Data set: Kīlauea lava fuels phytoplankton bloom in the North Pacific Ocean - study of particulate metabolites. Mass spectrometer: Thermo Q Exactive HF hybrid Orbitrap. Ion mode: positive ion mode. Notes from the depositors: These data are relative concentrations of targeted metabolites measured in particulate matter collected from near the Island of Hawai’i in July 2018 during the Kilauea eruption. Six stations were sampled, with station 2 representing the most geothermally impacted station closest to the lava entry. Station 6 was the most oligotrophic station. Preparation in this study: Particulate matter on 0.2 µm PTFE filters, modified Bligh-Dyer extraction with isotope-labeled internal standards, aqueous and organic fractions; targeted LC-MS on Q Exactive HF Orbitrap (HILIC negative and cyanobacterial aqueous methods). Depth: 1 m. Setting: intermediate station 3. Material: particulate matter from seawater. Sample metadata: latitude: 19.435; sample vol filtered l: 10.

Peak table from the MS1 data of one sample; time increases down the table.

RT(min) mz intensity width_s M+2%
5.62 339.1583 7.5e4 3 -
5.63 144.0430 1.1e5 330 -
5.64 157.0857 3.6e4 5 -
5.65 94.5465 1.5e5 9 -
5.65 182.1541 5.5e4 2 -
5.65 111.5380 4.9e4 5 -
5.66 149.0234 3.2e5 11 -
5.66 111.5219 4.4e4 4 -
5.66 172.9962 3.8e4 15 -
5.66 95.0497 6.5e5 1 -
5.66 111.0206 5.2e5 10 -
5.66 156.9907 2.3e5 2 -
5.66 249.0953 1.1e5 3 -
5.66 216.0952 7.7e4 27 -
5.67 243.0878 3.8e4 2 -
5.67 149.0234 3.4e5 2 -
5.67 102.0275 6.7e4 2 -
5.67 111.5223 5.2e4 3 -
5.67 99.0141 4.9e4 7 -
5.67 119.0858 3.6e4 14 -
5.68 156.9907 2.0e5 1 -
5.68 102.0411 7.1e4 13 -
5.69 95.0497 6.7e5 2 -
5.69 188.5635 2.4e5 9 -
5.69 102.0918 9.5e4 32 -
5.69 453.3440 6.5e4 3 -
5.69 209.0768 6.4e4 20 -
5.70 103.0344 3.5e4 38 -
5.70 216.0965 9.6e4 22 -
5.70 117.0282 3.6e4 43 -
5.71 197.0202 3.7e4 17 -
5.72 94.5466 1.4e5 7 -
5.72 111.5378 4.1e4 5 -
5.72 274.0897 4.3e4 11 -
5.73 156.9907 2.1e5 4 -
5.73 296.9708 1.1e5 244 -
5.73 111.5221 5.2e4 4 -
5.73 188.5634 2.2e5 3 -
5.73 123.0459 1.2e5 11 -
5.74 95.0497 6.2e5 7 -
5.75 218.2115 6.9e4 67 -
5.75 304.6905 3.6e4 6 -
5.76 90.5075 3.8e4 45 -
5.76 156.9907 2.2e5 3 -
5.77 149.0234 3.3e5 8 -
5.77 94.5464 1.3e5 6 -
5.78 188.5635 2.4e5 3 -
5.78 214.9856 3.5e4 2 -
5.78 171.1015 3.5e4 5 -
5.81 111.0206 5.3e5 4 -
5.81 222.5935 4.9e4 3 -
5.81 103.5324 3.8e4 16 -
5.82 188.5635 2.2e5 5 -
5.82 157.0860 4.2e4 6 -
5.83 95.0497 6.0e5 2 -
5.83 111.5220 4.5e4 3 -
5.83 94.5463 1.4e5 6 -
5.84 240.1497 2.1e5 3 -
5.85 99.0141 5.0e4 6 -
5.86 149.0234 3.3e5 3 -
5.86 101.9847 9.6e4 358 -
5.86 111.5381 5.4e4 6 -
5.87 111.5220 5.5e4 2 -
5.87 99.0140 3.6e4 3 -
5.87 214.9862 4.2e4 9 -
5.88 157.0858 3.6e4 3 -
5.88 111.0206 5.2e5 2 -
5.88 207.1431 5.2e4 3 -
5.89 94.5466 1.4e5 7 -
5.89 149.0234 3.4e5 4 -
5.90 342.1702 4.8e4 3 -
5.90 104.1074 3.7e4 111 -
5.91 95.0496 5.7e5 3 -
5.91 102.0411 6.4e4 11 -
5.91 99.0141 5.1e4 3 -
5.91 111.5220 4.8e4 4 -
5.92 119.0857 3.6e4 6 -
5.93 111.0206 5.4e5 4 -
5.93 297.1883 4.6e4 4 -
5.94 123.0458 1.2e5 7 -
5.94 94.5465 1.4e5 7 -
5.95 362.2538 9.4e4 3 -
5.96 442.2591 5.7e5 2 -
5.96 157.0859 4.2e4 6 -
5.97 149.0234 3.0e5 11 -
5.97 99.0141 3.9e4 3 -
5.97 246.1490 3.6e4 2 -
5.98 111.5222 6.8e4 7 -
5.98 222.5921 6.0e4 23 -
5.98 219.1605 4.0e4 61 -
5.98 475.3259 7.9e5 3 4
5.98 95.0497 4.6e5 3 -
5.98 227.1754 3.4e5 3 -
5.98 498.4018 1.7e5 2 -
5.98 470.3705 1.7e5 2 -
5.98 94.5462 1.5e5 6 -
5.98 102.0917 8.0e4 5 -
6.00 111.0206 5.4e5 4 -
6.00 111.5378 3.6e4 6 -
6.00 123.0459 1.1e5 2 -
6.00 103.0344 3.7e4 16 -
6.00 433.0294 3.7e4 7 -
6.02 188.5634 1.9e5 5 -
6.03 156.9907 2.1e5 2 -
6.04 94.5460 1.5e5 6 -
6.04 123.0458 1.3e5 5 -
6.04 358.1650 1.1e5 2 -
6.04 412.3172 5.3e4 2 -
6.05 95.0496 4.6e5 2 -
6.05 356.2130 4.0e4 2 -
6.05 99.0141 3.8e4 3 -
6.05 157.0858 3.8e4 2 -
6.06 264.1169 1.5e5 3 -
6.06 111.5217 4.2e4 2 -
6.06 259.1540 3.8e4 3 -
6.06 111.0206 5.4e5 6 -
6.06 207.1241 1.4e5 3 -
6.06 218.1113 4.3e4 3 -
6.07 434.1537 5.9e4 4 -
6.08 111.5218 4.6e4 3 -
6.10 102.0419 5.3e4 4 -
6.10 156.9906 2.3e5 3 -
6.10 222.5936 5.0e4 3 -
6.11 95.0496 5.2e5 3 -
6.11 197.0199 3.6e4 4 -
6.12 102.0918 9.4e4 32 -
6.12 111.5380 4.8e4 12 -
6.12 156.9907 2.2e5 6 -
6.12 99.0141 4.7e4 3 -
6.13 95.0496 5.6e5 3 -
6.13 149.0234 3.4e5 18 -
6.13 111.5219 4.3e4 3 -
6.14 274.0897 4.3e4 4 -
6.14 119.0858 4.0e4 13 -
6.14 315.1580 3.8e4 2 -
6.14 198.0173 3.5e4 3 -
6.14 222.1126 1.5e5 809 -
6.15 94.5464 1.9e5 7 -
6.15 111.0206 5.2e5 4 -
6.15 188.5634 2.7e5 11 -
6.15 214.0694 4.6e4 4 -
6.16 111.0206 4.9e5 2 -
6.16 158.9861 1.0e5 432 -
6.16 102.0410 7.6e4 10 -
6.17 190.0582 4.3e4 17 -
6.17 195.1381 3.6e4 163 -
6.18 95.0496 5.6e5 2 -
6.18 99.0142 4.6e4 4 -
6.18 349.2649 4.3e4 2 -
6.18 157.0858 4.1e4 4 -
6.19 94.5465 1.7e5 8 -
6.20 222.5920 5.7e4 2 -
6.21 209.0767 7.2e4 5 -
6.21 102.0276 7.1e4 16 -
6.22 111.0206 5.3e5 4 -
6.22 209.0768 6.4e4 8 -
6.22 197.0200 4.4e4 3 -
6.22 214.9862 3.9e4 22 -
6.23 236.1646 1.6e5 3 -
6.23 222.5938 5.6e4 6 -
6.23 99.0141 3.7e4 3 -
6.27 156.9907 2.3e5 5 -
6.27 123.0459 1.6e5 11 -
6.27 170.4693 3.5e4 22 -
6.27 211.0618 4.0e4 9 -
6.28 188.5635 2.1e5 4 -
6.28 94.5461 1.9e5 5 -
6.28 111.5220 5.2e4 4 -
6.28 426.2965 5.0e4 2 -
6.28 197.0200 4.2e4 5 -
6.28 99.0141 4.0e4 3 -
6.29 286.9420 1.7e5 421 -
6.30 566.4283 1.3e5 3 -
6.30 283.7176 6.7e4 3 -
6.30 202.1435 5.8e4 54 -
6.31 111.5381 5.5e4 31 -
6.31 99.0142 3.6e4 4 -
6.32 282.1014 3.9e4 2 -
6.32 138.9955 1.6e5 467 -
6.32 94.5466 1.5e5 7 -
6.32 361.1971 6.2e4 2 -
6.32 203.1278 5.7e4 3 -
6.32 222.5919 5.6e4 7 -
6.32 182.5810 4.5e4 2 -
6.33 201.1463 7.2e4 56 -
6.33 169.0089 7.0e4 142 -
6.33 323.1280 6.0e4 3 -
6.33 360.1908 5.3e4 3 -
6.33 162.0676 5.1e4 2 -
6.33 95.0497 4.6e5 1 -
6.33 111.5221 6.0e4 5 -
6.33 178.0994 4.8e4 3 -
6.33 359.1843 3.6e4 2 -
6.34 123.0459 1.4e5 6 -
6.34 198.0174 3.6e4 9 -
6.35 343.1730 5.6e4 3 -
6.35 459.2342 4.7e4 3 -
6.35 538.2300 3.6e4 2 -
6.35 338.2176 4.6e4 2 -
6.36 111.0206 5.8e5 9 -
